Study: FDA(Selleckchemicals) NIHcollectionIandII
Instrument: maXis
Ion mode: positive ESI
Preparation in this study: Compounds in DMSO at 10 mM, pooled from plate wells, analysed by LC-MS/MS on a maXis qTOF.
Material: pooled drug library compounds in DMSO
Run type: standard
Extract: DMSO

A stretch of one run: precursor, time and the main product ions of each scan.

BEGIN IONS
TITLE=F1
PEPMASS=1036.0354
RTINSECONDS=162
112.118 3
115.037 17
116.043 3
528.504 4
573.882 3
577.033 3
628.771 3
907.758 3
923.005 4
943.992 100
945.004 26
945.978 7
946.038 5
950.264 3
END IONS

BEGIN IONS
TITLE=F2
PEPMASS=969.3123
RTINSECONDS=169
192.062 7
328.119 11
349.102 12
361.403 6
366.148 7
367.112 17
433.146 6
438.161 6
474.167 10
481.884 7
496.154 100
497.156 38
498.158 10
969.324 18
END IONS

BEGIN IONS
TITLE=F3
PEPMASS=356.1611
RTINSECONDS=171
157.031 9
227.132 8
228.033 68
229.036 28
230.034 8
241.028 8
242.048 14
243.049 8
244.044 8
291.266 9
309.057 9
321.993 8
324.107 8
356.162 100
END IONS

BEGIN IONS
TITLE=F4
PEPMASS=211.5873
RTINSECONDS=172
91.042 19
110.044 21
125.990 21
138.060 23
139.984 24
144.066 17
160.938 18
166.060 25
167.065 36
169.130 17
175.038 19
189.061 100
198.067 37
209.099 20
END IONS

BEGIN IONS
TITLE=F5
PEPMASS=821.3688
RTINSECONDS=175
254.111 6
292.133 6
351.184 6
369.071 6
464.158 7
632.310 5
701.318 9
729.316 8
761.358 14
762.349 14
764.370 7
779.656 5
819.352 7
821.371 100
END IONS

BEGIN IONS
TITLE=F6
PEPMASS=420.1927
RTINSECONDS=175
132.083 5
346.680 5
351.169 7
377.115 13
381.170 7
390.696 11
410.182 11
411.189 11
411.695 24
412.198 12
417.373 5
418.192 9
418.677 8
420.196 100
END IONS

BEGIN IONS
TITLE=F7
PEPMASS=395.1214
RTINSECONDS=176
150.894 10
191.082 13
246.110 11
249.103 22
249.981 11
277.099 14
303.074 14
333.120 52
334.132 13
377.112 28
378.115 14
392.205 22
392.287 12
395.124 100
END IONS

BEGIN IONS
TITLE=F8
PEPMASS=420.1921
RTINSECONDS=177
149.026 9
193.087 10
213.101 9
294.130 9
315.098 9
351.172 16
364.961 9
377.115 17
378.120 9
411.693 12
412.199 100
412.701 24
413.197 15
420.194 31
END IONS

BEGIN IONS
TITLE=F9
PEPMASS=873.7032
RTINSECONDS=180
353.187 2
362.189 2
383.194 8
383.700 4
384.198 2
392.199 4
413.046 3
413.207 100
413.709 50
414.210 17
414.713 4
826.414 3
END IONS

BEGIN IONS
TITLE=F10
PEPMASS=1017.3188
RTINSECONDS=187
107.968 6
152.070 6
193.776 6
313.046 31
355.054 16
356.069 7
373.066 37
391.080 24
392.085 7
472.064 7
520.153 100
521.158 60
522.168 10
538.173 6
END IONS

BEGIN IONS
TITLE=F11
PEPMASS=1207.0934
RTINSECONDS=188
286.100 100
287.103 25
288.096 39
289.099 6
END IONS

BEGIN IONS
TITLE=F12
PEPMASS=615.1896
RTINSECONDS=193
177.215 6
214.090 7
232.982 6
242.077 65
243.078 15
256.139 8
277.091 13
278.026 7
371.829 7
396.103 100
397.106 40
398.108 7
408.938 6
519.996 6
END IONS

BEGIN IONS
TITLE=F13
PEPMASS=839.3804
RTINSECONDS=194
141.978 5
277.093 18
281.164 6
341.185 7
585.283 6
691.357 5
719.337 8
720.346 5
738.366 6
749.332 5
779.359 28
780.368 12
781.374 10
839.383 100
END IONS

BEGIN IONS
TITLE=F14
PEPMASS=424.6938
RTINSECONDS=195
144.079 29
168.083 11
290.129 9
301.141 9
359.156 16
359.660 20
364.679 9
396.199 9
402.187 9
402.697 14
411.194 18
411.678 9
415.682 14
424.695 100
END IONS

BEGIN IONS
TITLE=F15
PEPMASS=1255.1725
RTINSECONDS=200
165.846 6
321.750 7
334.178 100
335.179 11
336.191 6
359.011 6
470.148 7
556.864 6
576.866 7
638.888 7
943.972 8
943.995 23
944.266 6
1012.660 7
END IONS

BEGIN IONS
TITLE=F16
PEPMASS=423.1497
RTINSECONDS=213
115.033 7
151.080 8
183.049 7
241.099 7
260.073 7
277.098 7
280.101 6
307.106 49
308.108 18
335.095 9
342.956 7
363.132 10
402.069 7
423.150 100
END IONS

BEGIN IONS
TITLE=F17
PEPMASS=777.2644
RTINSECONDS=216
155.084 10
263.998 3
282.019 4
292.037 5
294.035 4
304.876 3
369.855 3
418.088 24
420.098 100
421.102 28
422.097 42
423.102 12
423.958 3
424.092 4
END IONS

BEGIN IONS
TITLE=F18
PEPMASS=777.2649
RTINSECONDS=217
155.087 5
262.001 3
264.005 5
292.038 8
294.031 3
356.163 5
358.174 3
359.981 3
418.084 14
419.086 8
420.097 100
421.102 25
422.097 42
423.099 9
END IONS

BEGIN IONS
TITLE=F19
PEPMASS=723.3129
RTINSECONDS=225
221.142 1
363.764 1
445.208 7
446.158 1
446.215 4
447.213 2
513.584 1
548.614 1
553.721 1
578.775 1
615.264 1
678.897 1
708.758 1
723.318 100
END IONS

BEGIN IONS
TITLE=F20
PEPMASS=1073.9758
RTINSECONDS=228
647.798 2
722.045 2
723.319 100
724.322 52
725.327 16
726.324 2
END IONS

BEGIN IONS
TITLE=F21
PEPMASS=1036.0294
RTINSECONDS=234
115.036 16
492.881 5
530.890 8
621.942 7
902.082 6
917.131 5
943.991 100
944.146 7
945.001 27
946.003 6
END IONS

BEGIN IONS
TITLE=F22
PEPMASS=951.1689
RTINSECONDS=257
158.967 4
245.221 4
300.120 4
347.932 4
360.371 4
487.083 100
487.558 4
487.585 11
488.083 18
489.081 7
490.860 4
505.092 29
506.087 8
507.099 6
END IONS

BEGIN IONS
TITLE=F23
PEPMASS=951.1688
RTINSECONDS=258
465.105 2
487.082 100
487.585 5
488.084 29
489.081 12
505.092 26
506.095 9
507.092 2
END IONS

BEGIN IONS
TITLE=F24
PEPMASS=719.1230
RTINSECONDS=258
277.147 8
465.093 19
467.088 12
486.513 9
487.081 100
487.578 13
488.082 47
488.596 8
489.078 7
490.077 7
497.443 7
503.057 8
505.090 34
506.098 15
END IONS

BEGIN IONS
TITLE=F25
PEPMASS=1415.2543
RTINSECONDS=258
487.081 100
488.083 26
489.078 6
505.095 22
506.092 6
507.095 3
719.132 2
720.621 2
951.175 21
952.177 14
953.180 5
END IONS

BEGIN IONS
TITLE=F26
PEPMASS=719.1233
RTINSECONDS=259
211.040 4
325.251 4
459.760 5
465.101 14
487.079 100
487.581 18
488.084 22
489.498 4
505.095 19
506.092 4
512.003 4
555.142 4
672.905 4
675.298 4
END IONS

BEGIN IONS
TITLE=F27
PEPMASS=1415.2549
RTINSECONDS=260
487.081 100
488.084 23
489.082 10
505.093 24
506.093 6
507.092 2
719.122 5
719.625 3
720.130 3
951.173 25
952.174 11
953.176 3
954.182 2
END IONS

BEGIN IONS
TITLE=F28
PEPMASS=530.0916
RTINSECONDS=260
293.966 8
378.832 8
404.839 8
445.094 8
465.121 15
467.117 8
487.082 100
488.083 32
489.063 8
501.549 9
505.091 16
507.122 8
511.003 8
512.093 7
END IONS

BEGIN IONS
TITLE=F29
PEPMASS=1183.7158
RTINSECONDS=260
486.963 3
487.082 100
487.578 9
488.084 28
489.084 6
505.091 17
506.098 8
507.107 4
719.127 81
719.631 41
719.828 3
720.125 22
720.626 8
721.121 12
END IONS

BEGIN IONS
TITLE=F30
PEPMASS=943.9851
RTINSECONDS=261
415.907 7
465.104 28
465.746 7
467.093 10
476.981 8
487.079 27
488.086 7
488.117 8
505.094 12
619.800 7
730.467 8
737.877 7
936.954 9
943.988 100
END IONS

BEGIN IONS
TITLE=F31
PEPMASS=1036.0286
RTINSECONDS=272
115.036 11
216.971 5
249.151 6
430.916 7
540.806 5
764.183 5
767.747 6
825.213 5
942.353 5
943.710 5
943.993 100
944.219 5
945.002 26
946.017 7
END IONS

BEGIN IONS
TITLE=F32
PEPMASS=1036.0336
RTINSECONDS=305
64.982 10
115.036 19
288.890 9
491.213 7
526.511 8
566.800 8
577.775 11
630.934 7
817.711 9
891.794 9
921.990 9
943.992 100
944.989 17
945.984 11
END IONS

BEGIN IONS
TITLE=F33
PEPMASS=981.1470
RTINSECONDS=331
122.985 2
192.921 3
322.121 2
347.980 2
383.061 18
384.063 6
385.059 6
435.751 3
490.079 100
490.999 2
491.080 23
492.077 44
493.079 16
494.086 3
END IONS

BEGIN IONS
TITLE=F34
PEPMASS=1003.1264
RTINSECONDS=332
243.935 8
288.693 8
414.163 8
417.686 9
455.145 9
467.177 8
512.061 100
513.061 39
514.060 53
514.730 8
515.064 24
943.947 11
944.002 13
946.065 8
END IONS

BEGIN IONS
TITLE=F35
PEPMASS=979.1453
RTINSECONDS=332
383.064 15
384.063 4
385.062 3
490.081 100
491.083 27
492.077 37
493.080 9
END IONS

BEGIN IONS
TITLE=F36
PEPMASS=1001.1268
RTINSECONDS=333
142.943 7
175.033 6
385.829 8
406.045 8
423.053 7
491.080 9
497.843 9
512.060 100
513.060 47
514.059 33
515.062 9
516.027 7
943.984 8
944.991 6
END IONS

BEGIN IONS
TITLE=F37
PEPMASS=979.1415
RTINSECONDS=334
226.948 2
383.063 17
384.065 5
385.060 2
386.062 3
490.079 100
491.083 30
492.075 41
493.078 10
494.073 2
END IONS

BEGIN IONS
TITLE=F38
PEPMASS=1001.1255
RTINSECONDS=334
273.106 6
315.829 6
474.068 7
490.062 5
511.997 6
512.061 100
513.066 22
514.057 43
515.060 10
516.056 7
755.125 6
806.378 6
886.268 6
944.016 9
END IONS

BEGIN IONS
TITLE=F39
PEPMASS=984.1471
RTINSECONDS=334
210.875 4
383.062 26
384.066 11
385.058 8
386.181 4
488.908 5
490.080 89
491.080 36
492.075 100
493.081 28
494.076 21
495.083 4
535.042 6
714.247 4
END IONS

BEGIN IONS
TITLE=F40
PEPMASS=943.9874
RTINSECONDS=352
135.006 6
263.157 8
530.923 6
794.009 6
822.922 6
845.016 6
941.974 7
943.993 100
END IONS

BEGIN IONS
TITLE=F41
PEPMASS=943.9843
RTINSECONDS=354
107.964 5
260.924 5
367.131 5
407.945 5
484.903 6
620.087 5
935.546 5
943.993 100
END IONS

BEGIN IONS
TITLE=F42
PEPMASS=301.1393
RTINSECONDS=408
66.055 5
75.935 4
81.041 5
108.073 4
157.985 4
187.075 4
201.089 4
228.017 6
245.081 4
257.099 4
278.979 4
298.188 5
299.162 9
301.142 100
END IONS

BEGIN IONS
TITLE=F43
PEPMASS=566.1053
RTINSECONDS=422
115.093 8
158.979 9
331.058 51
333.064 11
430.908 9
438.071 11
439.078 19
459.093 66
460.094 12
460.106 12
461.088 22
563.255 8
564.413 8
566.109 100
END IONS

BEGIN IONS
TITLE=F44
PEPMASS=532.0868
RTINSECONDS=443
255.032 23
262.040 13
333.661 9
362.053 12
382.057 9
383.064 100
383.455 9
384.065 26
385.064 29
386.059 21
463.385 9
469.196 9
490.075 41
532.088 86
END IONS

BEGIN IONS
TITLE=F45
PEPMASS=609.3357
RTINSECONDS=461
239.103 1
264.168 1
288.713 1
301.144 1
335.178 1
429.330 1
432.065 1
450.992 1
467.107 1
563.292 1
577.185 1
591.309 1
592.181 1
609.339 100
END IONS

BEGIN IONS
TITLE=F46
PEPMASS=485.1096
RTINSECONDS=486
117.087 7
137.006 5
182.994 6
210.112 7
211.233 5
254.149 6
265.136 5
315.150 5
370.823 5
374.909 5
412.964 5
437.276 5
470.421 5
485.112 100
END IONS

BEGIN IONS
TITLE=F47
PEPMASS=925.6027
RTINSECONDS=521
135.001 3
139.986 3
175.987 4
338.979 4
666.624 3
677.965 4
677.998 6
724.844 4
750.406 3
789.998 6
828.421 3
922.009 100
923.008 34
924.009 10
END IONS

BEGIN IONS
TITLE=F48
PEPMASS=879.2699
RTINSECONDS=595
133.969 6
158.962 7
172.115 22
173.116 8
252.887 6
270.979 7
287.045 6
385.152 5
471.105 100
472.108 15
473.099 43
474.101 12
475.103 7
786.739 6
END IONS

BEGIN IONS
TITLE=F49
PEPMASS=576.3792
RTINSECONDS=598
158.961 7
177.116 6
265.116 6
285.849 9
301.914 7
495.118 10
510.340 9
515.388 7
521.847 7
565.895 8
573.405 11
573.901 8
574.323 7
576.384 100
END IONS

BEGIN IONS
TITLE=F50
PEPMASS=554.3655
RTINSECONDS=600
144.075 7
296.989 6
298.318 6
352.893 6
358.765 6
411.267 6
537.005 6
543.388 6
544.355 7
551.620 6
551.904 10
552.292 6
552.394 6
554.371 100
END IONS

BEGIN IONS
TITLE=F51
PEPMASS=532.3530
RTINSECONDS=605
167.088 8
200.948 7
226.948 11
278.188 8
329.243 7
395.755 8
402.287 10
429.264 8
521.375 8
521.865 18
522.366 8
522.853 7
529.355 16
532.356 100
END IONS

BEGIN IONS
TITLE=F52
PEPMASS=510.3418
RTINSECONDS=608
152.189 11
199.129 12
209.069 10
221.150 9
287.186 9
379.807 9
434.720 11
444.934 10
473.122 9
500.341 10
508.301 10
508.373 10
508.577 15
510.344 100
END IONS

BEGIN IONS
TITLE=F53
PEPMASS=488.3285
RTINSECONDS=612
188.097 6
195.840 6
211.873 6
226.948 6
293.239 6
342.701 6
466.956 6
477.314 7
485.108 6
485.408 7
486.250 7
486.357 10
486.547 6
488.332 100
END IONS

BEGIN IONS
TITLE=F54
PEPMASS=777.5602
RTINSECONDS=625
226.949 16
248.171 13
265.953 11
294.937 12
360.328 9
441.306 11
460.783 11
532.775 8
577.495 9
598.888 10
629.388 9
641.853 9
708.915 11
777.569 100
END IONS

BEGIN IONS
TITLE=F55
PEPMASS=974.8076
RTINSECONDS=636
158.963 26
226.953 100
231.162 13
284.001 13
294.933 25
362.930 13
378.916 13
450.979 12
498.970 12
566.899 13
634.874 17
702.858 23
703.861 12
838.818 13
END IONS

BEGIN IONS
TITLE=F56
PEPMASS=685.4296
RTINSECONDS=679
158.962 10
226.951 7
270.988 6
311.932 6
342.885 7
362.926 10
422.102 6
487.248 7
616.768 6
617.535 5
620.397 10
682.153 7
683.382 6
685.436 100
END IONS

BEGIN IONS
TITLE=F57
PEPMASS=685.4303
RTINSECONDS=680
158.964 5
269.257 5
301.226 5
391.222 6
472.906 6
481.190 8
481.239 6
481.908 6
484.222 5
564.383 6
681.563 6
682.160 6
682.563 5
685.433 100
END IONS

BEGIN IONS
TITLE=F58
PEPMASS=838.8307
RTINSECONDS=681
153.158 9
158.964 19
226.952 100
227.954 20
294.942 10
341.033 9
362.928 28
363.929 9
430.916 33
498.896 23
566.885 34
634.879 21
702.881 16
775.468 10
END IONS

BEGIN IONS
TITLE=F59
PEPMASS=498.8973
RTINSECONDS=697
158.965 52
226.952 100
226.989 10
228.961 9
294.941 22
295.095 9
313.822 9
314.083 10
362.926 31
387.161 9
441.330 9
455.156 10
496.305 17
497.392 9
END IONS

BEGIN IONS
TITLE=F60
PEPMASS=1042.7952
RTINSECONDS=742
226.952 100
227.954 13
294.939 28
299.036 10
362.925 60
378.946 12
430.920 25
498.908 15
702.857 17
770.841 14
838.828 22
872.834 11
906.822 19
1042.793 13
END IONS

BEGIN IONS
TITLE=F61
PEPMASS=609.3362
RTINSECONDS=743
133.980 6
136.117 7
158.961 7
200.955 7
226.950 7
235.091 7
265.968 7
299.064 7
306.353 7
540.903 9
575.324 8
606.371 7
607.443 7
609.337 100
END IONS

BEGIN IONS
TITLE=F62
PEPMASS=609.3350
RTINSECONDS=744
135.003 21
203.066 8
226.952 13
270.979 14
330.186 8
338.985 8
388.969 9
406.952 12
447.755 9
458.653 14
472.905 9
570.327 10
606.375 8
609.339 100
END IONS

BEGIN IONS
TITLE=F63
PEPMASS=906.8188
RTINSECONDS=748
158.967 21
226.953 100
239.020 7
294.940 19
362.927 19
430.917 22
431.907 10
498.900 27
566.886 26
568.902 11
634.882 20
702.858 14
770.861 15
838.838 17
END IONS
